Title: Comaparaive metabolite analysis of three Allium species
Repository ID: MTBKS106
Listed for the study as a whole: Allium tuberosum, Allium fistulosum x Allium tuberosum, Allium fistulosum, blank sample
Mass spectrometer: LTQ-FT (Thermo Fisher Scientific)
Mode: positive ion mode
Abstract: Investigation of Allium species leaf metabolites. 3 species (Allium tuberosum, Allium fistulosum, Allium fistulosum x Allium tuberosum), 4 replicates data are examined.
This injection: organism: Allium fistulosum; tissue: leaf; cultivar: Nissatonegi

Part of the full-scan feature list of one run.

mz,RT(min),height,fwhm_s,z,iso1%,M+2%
377.041,13.89,2.2e4,51,-,-,-
142.097,13.89,1.8e4,9,-,-,-
391.284,13.92,2.4e4,172,-,-,-
812.417,13.95,1.3e4,35,-,-,-
227.983,13.98,2.7e4,72,-,-,-
142.097,14.01,1.9e4,11,-,-,-
224.012,14.04,6.3e4,22,-,-,-
306.998,14.04,3.3e4,15,-,-,-
286.128,14.07,4.8e4,7,-,-,-
224.185,14.07,1.5e4,25,-,-,-
224.012,14.17,6.4e4,21,-,-,-
306.999,14.20,5.5e4,16,-,-,-
195.088,14.20,2.6e4,30,-,-,-
315.093,14.31,6.6e4,9,-,-,-
241.074,14.31,4.7e4,9,-,-,-
480.156,14.31,3.2e4,79,-,-,-
389.111,14.31,3.1e4,12,-,-,-
406.138,14.31,1.8e4,19,-,-,-
282.101,14.31,1.8e4,9,-,-,-
306.999,14.37,4.1e4,11,-,-,-
205.100,14.40,2.1e4,12,-,-,-
818.911,14.40,1.4e4,12,-,-,-
538.147,14.40,1.3e4,24,-,-,-
540.611,14.49,2.6e4,78,-,-,-
249.206,14.52,2.9e4,41,-,-,-
195.088,14.52,2.5e4,19,-,-,-
558.584,14.52,1.5e4,19,-,-,-
818.410,14.52,1.3e4,9,-,-,-
142.097,14.55,2.8e4,28,-,-,-
810.893,14.55,2.3e4,16,-,-,-
224.012,14.57,6.1e4,34,-,-,-
266.232,14.57,3.6e4,71,-,-,-
180.102,14.57,2.1e4,7,-,-,-
470.356,14.57,1.5e4,46,-,-,-
381.035,14.57,1.3e4,39,-,-,-
377.041,14.60,3.2e4,58,-,-,-
379.040,14.63,2.9e4,10,-,-,-
628.193,14.63,2.2e4,28,-,-,-
142.097,14.69,2.6e4,20,-,-,-
315.092,14.69,1.7e4,10,-,-,-
1119.722,14.72,2.7e4,64,-,-,-
480.170,14.75,2.1e4,10,-,-,-
1495.684,14.78,1.7e4,14,-,-,-
208.116,14.81,5.3e4,12,-,-,-
376.029,14.83,2.2e4,24,-,-,-
207.110,14.86,1.0e5,10,-,-,-
609.258,14.86,4.7e4,233,-,-,-
307.037,14.86,4.0e4,12,-,-,-
811.377,14.86,2.0e4,24,-,-,-
235.176,14.86,1.6e4,39,-,-,-
166.085,14.89,9.4e4,10,-,-,-
166.087,14.89,9.3e4,12,-,-,-
166.084,14.89,6.3e4,8,-,-,-
414.284,14.89,5.0e4,10,-,-,-
628.222,14.94,4.8e4,7,-,-,-
294.264,14.97,1.9e4,29,-,-,-
810.373,15.00,3.7e4,269,-,-,-
195.087,15.00,2.0e4,10,-,-,-
142.097,15.03,3.1e4,14,-,-,-
480.157,15.03,2.7e4,35,-,-,-
227.983,15.03,2.1e4,24,-,-,-
398.105,15.03,2.0e4,19,-,-,-
224.012,15.06,5.7e4,10,-,-,-
389.111,15.09,1.4e4,48,-,-,-
396.089,15.12,6.5e4,22,1,24,-
236.164,15.12,1.2e4,20,-,-,-
812.417,15.15,1.8e4,25,-,-,-
746.234,15.17,1.8e4,8,-,-,-
251.061,15.23,3.9e4,13,-,-,-
195.088,15.23,2.5e4,61,-,-,-
296.170,15.23,2.5e4,10,-,-,-
501.113,15.26,2.4e4,17,-,-,-
381.035,15.26,1.7e4,33,-,-,-
142.097,15.28,3.0e4,21,-,-,-
224.186,15.28,1.8e4,110,-,-,-
220.118,15.28,1.7e4,8,-,-,-
274.006,15.31,6.1e4,21,-,-,-
609.290,15.37,5.3e4,168,1,29,-
249.206,15.37,2.7e4,31,-,-,-
227.983,15.42,2.2e4,6,-,-,-
558.585,15.45,1.9e4,34,-,-,-
203.140,15.47,3.3e4,6,-,-,-
203.137,15.47,1.8e4,8,-,-,-
541.279,15.50,1.3e4,18,-,-,-
224.012,15.53,6.8e4,52,-,-,-
540.612,15.53,3.0e4,48,-,-,-
227.983,15.53,2.4e4,32,-,-,-
274.006,15.64,5.3e4,43,-,-,-
610.294,15.64,1.8e4,15,-,-,-
442.077,15.67,2.3e4,15,-,-,-
558.919,15.67,1.8e4,57,-,-,-
198.185,15.71,1.8e4,69,-,-,-
582.206,15.71,1.5e4,10,-,-,-
434.583,15.74,5.5e4,14,2,72,-
873.137,15.74,3.5e4,14,-,-,-
556.106,15.74,2.1e4,13,-,-,-
455.096,15.74,2.1e4,10,-,-,-
872.129,15.74,1.7e4,10,-,-,-
774.232,15.80,2.2e4,13,-,-,-
294.264,15.87,2.2e4,49,-,-,-
306.999,15.90,4.7e4,71,-,-,-
609.290,15.93,6.3e4,102,-,-,-
142.097,15.93,3.7e4,24,-,-,-
266.233,15.93,3.6e4,14,-,-,-
382.029,15.96,1.3e4,32,-,-,-
302.020,15.98,1.4e4,69,-,-,-
315.093,15.98,1.4e4,19,-,-,-
224.012,16.01,6.4e4,19,-,-,-
266.232,16.04,4.1e4,17,-,-,-
540.612,16.10,3.7e4,33,-,-,-
142.097,16.10,2.8e4,19,-,-,-
294.264,16.13,1.7e4,69,-,-,-
227.983,16.16,2.3e4,14,-,-,-
469.353,16.21,4.2e4,82,-,-,-
306.999,16.27,5.8e4,22,1,17,-
274.007,16.27,5.0e4,24,-,-,-
391.284,16.35,2.5e4,63,-,-,-
470.356,16.35,1.6e4,24,-,-,-
367.196,16.35,1.3e4,8,-,-,-
386.015,16.38,2.1e4,34,-,-,-
544.108,16.38,2.0e4,12,-,-,-
224.012,16.41,6.2e4,17,-,-,-
425.074,16.41,2.6e4,14,-,-,-
231.064,16.41,2.0e4,12,-,-,-
381.035,16.41,1.8e4,55,-,-,-
342.175,16.44,5.3e4,12,-,-,-
1119.723,16.44,3.9e4,126,1,37,-
249.206,16.44,3.4e4,97,-,-,-
325.149,16.44,3.1e4,12,-,-,-
420.095,16.44,2.5e4,12,-,-,-
424.066,16.44,1.8e4,13,-,-,-
703.209,16.47,2.6e4,9,-,-,-
195.088,16.49,2.9e4,49,-,-,-
810.894,16.52,2.6e4,12,-,-,-
382.207,16.52,1.2e4,18,-,-,-
224.012,16.55,6.2e4,13,-,-,-
142.097,16.55,3.0e4,20,-,-,-
555.174,16.55,1.4e4,12,-,-,-
732.269,16.58,2.5e4,14,-,-,-
810.933,16.58,2.4e4,151,-,-,-
497.271,16.58,2.2e4,13,-,-,-
227.983,16.60,2.4e4,37,-,-,-
558.585,16.60,2.3e4,54,-,-,-
198.185,16.66,1.5e4,38,-,-,-
366.212,16.69,2.3e4,17,-,-,-
558.919,16.72,1.7e4,19,-,-,-
419.190,16.72,1.4e4,20,-,-,-
405.598,16.72,1.3e4,15,-,-,-
1118.719,16.75,5.1e4,142,-,-,-
818.410,16.78,1.7e4,32,-,-,-
349.185,16.83,1.2e4,13,-,-,-
224.012,16.86,6.8e4,23,-,-,-
427.041,16.89,1.4e4,30,-,-,-
428.121,16.89,1.4e4,22,-,-,-
628.194,16.91,2.5e4,194,-,-,-
578.310,16.91,1.6e4,42,-,-,-
142.097,16.94,3.5e4,30,-,-,-
644.124,16.94,3.5e4,8,-,-,-
307.168,16.94,2.2e4,8,-,-,-
444.092,16.97,8.3e4,12,-,-,-
410.067,16.97,4.3e4,10,-,-,-
1146.751,16.97,1.4e4,22,-,-,-
352.139,17.02,2.7e4,15,-,-,-
810.446,17.02,1.2e4,34,2,114,-
378.025,17.05,1.6e4,111,-,-,-
387.176,17.08,2.0e4,12,-,-,-
538.148,17.08,1.3e4,29,-,-,-
224.012,17.11,6.7e4,23,-,-,-
274.006,17.11,3.3e4,27,-,-,-
376.042,17.11,2.6e4,146,-,-,-
381.035,17.11,2.4e4,23,-,-,-
142.098,17.11,2.1e4,12,-,-,-
241.074,17.11,1.4e4,15,-,-,-
205.097,17.14,1.0e5,5,-,-,-
380.148,17.17,6.5e4,10,-,-,-
949.243,17.22,9.6e4,9,1,46,-
811.435,17.22,1.9e4,18,-,-,-
380.023,17.22,1.4e4,20,-,-,-
284.044,17.25,5.0e4,27,-,-,-
607.265,17.25,2.5e4,19,-,-,-
419.190,17.25,1.9e4,16,-,-,-
205.094,17.28,9.2e4,9,-,-,-
387.104,17.28,5.3e4,9,-,-,-
608.273,17.28,2.1e4,11,-,-,-
625.274,17.28,1.7e4,12,-,-,-
644.123,17.31,7.2e4,19,-,-,-
246.125,17.31,2.6e4,14,-,-,-
302.020,17.31,2.1e4,12,-,-,-
246.119,17.31,1.5e4,12,-,-,-
195.088,17.34,2.2e4,9,-,-,-
991.281,17.37,6.1e4,9,1,56,-
290.051,17.37,1.2e4,11,-,-,-
142.097,17.43,3.6e4,32,-,-,-
376.032,17.43,1.7e4,21,-,-,-
1207.246,17.47,6.1e4,8,2,80,-
840.104,17.47,5.7e4,12,1,61,-
530.242,17.47,3.8e4,8,-,-,-
540.612,17.47,3.4e4,24,-,-,-
1006.153,17.47,2.8e4,12,-,-,-
249.206,17.50,3.4e4,57,-,-,-
787.242,17.50,2.2e4,17,-,-,-
433.587,17.50,1.4e4,12,-,-,-
810.449,17.53,1.6e4,21,-,-,-
810.342,17.53,1.3e4,14,-,-,-
506.187,17.57,2.0e4,8,-,-,-
382.029,17.57,1.4e4,23,-,-,-
224.012,17.63,6.2e4,27,-,-,-
194.030,17.63,3.7e4,8,-,-,-
469.353,17.63,3.3e4,23,-,-,-
610.294,17.63,2.3e4,92,-,-,-
558.585,17.69,1.6e4,15,-,-,-
609.259,17.72,3.7e4,24,-,-,-
386.015,17.72,2.9e4,48,-,-,-
1103.700,17.72,1.8e4,23,-,-,-
812.418,17.72,1.5e4,13,-,-,-
646.140,17.76,5.6e4,15,-,-,-
537.149,17.76,3.2e4,28,-,-,-
609.290,17.79,5.8e4,20,-,-,-
534.106,17.79,3.3e4,17,-,-,-
818.271,17.82,2.1e4,15,-,-,-
449.110,17.82,1.9e4,15,-,-,-
586.083,17.85,6.5e4,14,-,-,-
224.012,17.85,5.7e4,27,-,-,-
365.138,17.85,4.7e4,13,-,-,-
142.097,17.85,3.7e4,30,-,-,-
294.264,17.85,2.2e4,53,-,-,-
366.212,17.88,8.2e4,20,-,-,-
349.186,17.88,4.4e4,11,-,-,-
528.171,17.88,2.9e4,11,-,-,-
545.197,17.88,2.0e4,19,-,-,-
844.100,17.91,3.2e4,10,-,-,-
376.042,17.91,2.8e4,26,-,-,-
381.561,17.91,2.5e4,12,-,-,-
678.051,17.91,2.2e4,9,-,-,-
198.185,17.91,1.7e4,22,-,-,-
964.166,17.94,5.4e4,10,2,92,-
818.912,17.94,1.5e4,10,-,-,-
810.842,17.94,1.4e4,34,-,-,-
725.065,17.97,4.7e4,12,-,-,-
599.115,17.97,4.5e4,10,2,44,-
1143.303,17.97,4.1e4,10,-,-,-
1249.232,17.97,3.3e4,9,-,-,-
274.007,17.97,2.9e4,52,-,-,-
1233.416,17.97,2.3e4,10,-,-,-
628.214,17.97,1.4e4,10,-,-,-
267.236,17.99,1.2e4,18,-,-,-
241.074,18.02,1.7e4,21,-,-,-
427.041,18.02,1.4e4,49,-,-,-
207.159,18.02,1.2e4,7,-,-,-
536.197,18.05,7.6e4,16,1,35,-
738.130,18.05,2.2e4,11,-,-,-
307.562,18.05,2.0e4,9,-,-,-
619.096,18.08,2.4e4,9,-,-,-
378.039,18.11,2.6e4,156,-,-,-
530.242,18.15,9.5e4,8,-,-,-
583.101,18.15,6.9e4,8,-,-,-
434.583,18.22,8.1e4,13,2,55,-
1042.737,18.22,6.8e4,6,-,-,-
810.399,18.22,5.5e4,55,-,-,-
142.098,18.22,4.8e4,34,-,-,-
195.088,18.22,2.3e4,16,-,-,-
414.070,18.25,7.9e4,10,2,42,-
873.140,18.25,6.0e4,10,-,-,-
646.140,18.25,1.9e4,13,-,-,-
1495.691,18.25,1.8e4,16,-,-,-
790.241,18.29,1.0e5,10,1,30,-
826.126,18.29,4.5e4,13,-,-,-
249.206,18.29,3.3e4,15,-,-,-
992.176,18.29,3.0e4,10,-,-,-
378.028,18.29,1.7e4,25,-,-,-
142.098,18.32,3.3e4,16,-,-,-
487.192,18.36,6.2e4,8,-,-,-
1341.267,18.36,5.5e4,10,1,45,-
963.241,18.36,5.4e4,10,-,-,-
1288.398,18.36,4.7e4,8,-,-,-
1314.307,18.36,4.6e4,8,2,115,-
1296.363,18.36,3.9e4,8,-,-,-
472.124,18.39,7.5e4,9,-,-,-
1304.373,18.39,5.2e4,10,-,-,-
512.270,18.42,3.8e4,7,-,-,-
217.156,18.45,5.4e4,6,-,-,-
217.151,18.45,3.0e4,8,-,-,-
217.157,18.45,2.4e4,5,-,-,-
308.098,18.45,1.7e4,8,-,-,-
810.433,18.48,3.4e4,42,2,82,-
283.031,18.50,2.6e4,6,-,-,-
470.126,18.50,1.5e4,6,-,-,-
811.376,18.50,1.3e4,29,-,-,-
609.290,18.53,6.0e4,28,-,-,-
224.012,18.55,6.5e4,40,-,-,-
382.110,18.55,2.0e4,12,-,-,-
530.241,18.61,2.6e4,7,-,-,-
427.041,18.61,1.9e4,14,-,-,-
646.140,18.64,3.4e4,12,-,-,-
349.186,18.67,5.6e4,8,-,-,-
366.212,18.67,4.8e4,8,-,-,-
142.097,18.70,5.9e4,47,-,-,-
1148.195,18.70,4.7e4,16,-,-,-
657.625,18.70,4.4e4,14,2,93,-
574.107,18.70,2.9e4,15,-,-,-
382.029,18.70,1.9e4,16,-,-,-
1097.357,18.70,1.3e4,15,-,-,-
1121.742,18.74,9.6e4,14,-,-,-
1095.152,18.74,6.7e4,15,1,42,-
574.601,18.74,4.7e4,16,-,-,-
567.119,18.74,3.1e4,17,2,93,-
933.230,18.77,6.8e4,15,-,-,-
266.233,18.77,6.2e4,64,-,-,-
1131.565,18.77,3.1e4,8,-,-,-
540.613,18.77,2.9e4,22,-,-,-
142.098,18.77,2.9e4,13,-,-,-
547.623,18.77,2.6e4,13,-,-,-
224.186,18.77,2.5e4,28,-,-,-
1103.767,18.77,2.4e4,14,-,-,-
1121.247,18.77,2.3e4,11,-,-,-
1114.256,18.77,1.9e4,11,-,-,-
472.124,18.81,1.0e5,18,-,-,-
1103.799,18.81,7.6e4,15,2,134,-
1095.756,18.81,4.9e4,15,-,-,-
249.206,18.81,3.6e4,43,-,-,-
1095.353,18.84,6.3e4,18,1,59,-
376.042,18.84,3.5e4,96,-,-,-
1095.386,18.84,3.1e4,16,-,-,-
381.035,18.84,2.6e4,42,-,-,-
324.207,18.84,1.9e4,22,-,-,-
460.088,18.88,6.8e4,10,-,-,-
379.038,18.88,6.6e4,282,-,-,-
809.655,18.88,3.2e4,12,-,-,-
1330.840,18.88,2.1e4,8,-,-,-
1137.716,18.91,4.5e4,10,-,-,-
1110.257,18.91,4.4e4,8,-,-,-
1118.804,18.91,3.9e4,12,2,121,-
1125.361,18.91,3.1e4,12,-,-,-
1151.751,18.94,4.1e4,10,-,-,-
195.088,18.94,3.4e4,51,-,-,-
470.084,18.94,3.2e4,12,-,-,-
198.185,18.94,2.0e4,34,-,-,-
1179.213,18.98,8.1e4,12,1,55,-
1134.310,18.98,5.3e4,8,-,-,-
1125.797,18.98,5.2e4,8,-,-,-
589.606,18.98,3.7e4,10,-,-,-
672.629,18.98,3.5e4,10,2,91,-
1142.320,19.01,1.0e5,14,1,47,-
1125.330,19.01,6.4e4,16,-,-,-
449.110,19.01,1.5e4,18,-,-,-
190.673,19.04,7.2e4,10,-,-,-
1178.204,19.04,2.8e4,12,-,-,-
170.160,19.07,9.8e4,8,-,-,-
570.217,19.07,2.6e4,10,-,-,-
373.128,19.07,2.1e4,6,-,-,-
558.919,19.07,1.9e4,25,-,-,-
224.012,19.11,7.5e4,8,-,-,-
349.186,19.14,9.5e4,16,-,-,-
568.145,19.14,1.4e4,12,-,-,-
306.999,19.18,6.3e4,49,-,-,-
609.257,19.18,3.4e4,18,-,-,-
540.611,19.18,2.3e4,20,-,-,-
611.168,19.18,1.7e4,24,-,-,-
811.378,19.18,1.5e4,46,-,-,-
266.232,19.21,4.4e4,17,-,-,-
302.020,19.21,2.3e4,22,-,-,-
578.311,19.24,1.5e4,14,-,-,-
625.139,19.30,6.7e4,15,1,25,-
469.354,19.30,4.4e4,93,-,-,-
142.098,19.30,3.5e4,11,-,-,-
249.206,19.30,3.4e4,36,-,-,-
1004.518,19.30,1.8e4,10,2,116,-
489.142,19.34,9.8e4,11,-,-,-
483.155,19.34,4.0e4,8,-,-,-
810.433,19.34,3.4e4,11,-,-,-
1118.721,19.37,6.2e4,42,-,-,-
371.206,19.37,3.3e4,11,-,-,-
380.094,19.37,3.0e4,9,-,-,-
195.088,19.37,3.0e4,84,-,-,-
1120.728,19.37,1.4e4,29,-,-,-
608.176,19.40,2.8e4,9,-,-,-
267.236,19.40,1.4e4,26,-,-,-
494.038,19.40,1.4e4,9,-,-,-
366.212,19.43,3.7e4,8,-,-,-
537.149,19.43,3.3e4,62,-,-,-
377.041,19.46,3.9e4,47,-,-,-
829.202,19.46,2.1e4,9,-,-,-
227.983,19.46,2.0e4,75,-,-,-
266.232,19.49,3.5e4,9,-,-,-
378.039,19.52,2.4e4,93,-,-,-
378.026,19.52,1.5e4,87,-,-,-
528.150,19.55,6.9e4,32,1,23,-
374.144,19.55,3.1e4,12,-,-,-
616.242,19.58,6.0e4,11,-,-,-
609.260,19.58,3.7e4,22,-,-,-
590.078,19.58,2.5e4,9,-,-,-
432.020,19.58,1.5e4,10,-,-,-
578.310,19.61,1.4e4,11,-,-,-
387.015,19.61,1.4e4,20,-,-,-
315.093,19.61,1.3e4,12,-,-,-
404.228,19.64,1.0e5,9,-,-,-
262.090,19.64,3.0e4,7,-,-,-
618.055,19.64,2.9e4,9,-,-,-
610.294,19.64,2.3e4,51,-,-,-
487.126,19.64,2.2e4,14,-,-,-
